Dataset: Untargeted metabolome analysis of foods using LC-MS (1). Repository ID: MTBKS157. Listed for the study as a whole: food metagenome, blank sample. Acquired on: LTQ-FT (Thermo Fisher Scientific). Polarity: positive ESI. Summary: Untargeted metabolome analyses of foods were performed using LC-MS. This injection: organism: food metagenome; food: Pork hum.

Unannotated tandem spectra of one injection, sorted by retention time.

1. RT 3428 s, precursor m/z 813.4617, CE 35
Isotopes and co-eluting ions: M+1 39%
strong (>30%): 616.2721 615.2266 597.3033 457.3264 439.2677 421.3931
medium (5-30%): 633.9453 632.9363 598.3275 579.4276 458.2377 440.4866 422.3827 409.4291

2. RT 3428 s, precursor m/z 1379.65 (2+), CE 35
strong (>30%): 1993.2953 1986.4664 1974.6083 1971.9530 1950.9435 1878.1663
medium (5-30%): 1999.4187 1982.3890 1979.1228 1964.3245 1958.0765 1957.1381 1938.1385 1903.0349

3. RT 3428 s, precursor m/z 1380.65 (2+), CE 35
strong (>30%): 1999.5887 1995.6930 1982.4569
medium (5-30%): 1992.7552 1991.9626 1989.5485 1980.8214 1979.6788 1978.8959 1972.7821 1967.7069
weak (<5%): 1998.2828 1983.6471 1954.0485

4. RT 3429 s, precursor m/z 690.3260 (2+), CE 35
strong (>30%): 953.0923 938.3825 912.3431 826.9391 815.7719 794.0825 773.1223 765.3664 693.4781 678.5722 655.3602 650.5218 571.8230 508.8134

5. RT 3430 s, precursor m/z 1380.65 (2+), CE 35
strong (>30%): 1992.3969
medium (5-30%): 1998.4435 1994.3997 1989.1926 1982.9042 1970.0424 1962.4291 1914.2467 1855.7756 1708.5270
weak (<5%): 1945.2665 1929.0969 1919.1661 1846.8641

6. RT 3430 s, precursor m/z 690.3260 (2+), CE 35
strong (>30%): 835.3932 794.0803 777.3166 634.4068 620.8669 550.5285
medium (5-30%): 1006.4225 905.7185 747.2974 659.0626 608.3889 525.9146 261.5332 224.2807

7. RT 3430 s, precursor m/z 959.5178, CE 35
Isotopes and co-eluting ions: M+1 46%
strong (>30%): 928.9830 851.8095 798.3200 796.8927 617.4272
medium (5-30%): 849.5143 814.1489 638.5225 476.0912

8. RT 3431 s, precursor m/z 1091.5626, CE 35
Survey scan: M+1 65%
strong (>30%): 1077.6030 1073.8982 1069.0505 740.4873
medium (5-30%): 1055.4150 993.0255 835.4801 800.5659 595.5353 570.3868 485.9716 480.8340 471.3484
weak (<5%): 909.3729

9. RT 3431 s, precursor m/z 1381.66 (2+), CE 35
strong (>30%): 1992.1617
medium (5-30%): 1997.2195 1990.6573 1987.1927 1953.2303 1952.4381 1950.9435 1942.8929 1940.6667 1932.1115 1925.5402 1835.8265
weak (<5%): 1971.1803 1797.7672

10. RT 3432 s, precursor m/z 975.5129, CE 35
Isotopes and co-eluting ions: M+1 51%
strong (>30%): 949.5771 879.3768 817.2712 743.4684 617.4776
medium (5-30%): 805.9208 748.5297 616.5032 602.4283 458.4684 457.3217 380.7943 305.3200 283.3174

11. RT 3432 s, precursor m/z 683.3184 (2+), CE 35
strong (>30%): 673.6325 601.3664 494.2295 353.4006
medium (5-30%): 1291.5096 1266.6836 664.0157 590.4940 365.6093

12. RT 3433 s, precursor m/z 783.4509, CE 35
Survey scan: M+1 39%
strong (>30%): 769.9968 754.8207 746.7448 737.4336 652.1180 263.1596
medium (5-30%): 768.3935 766.6991 765.4199 411.2378
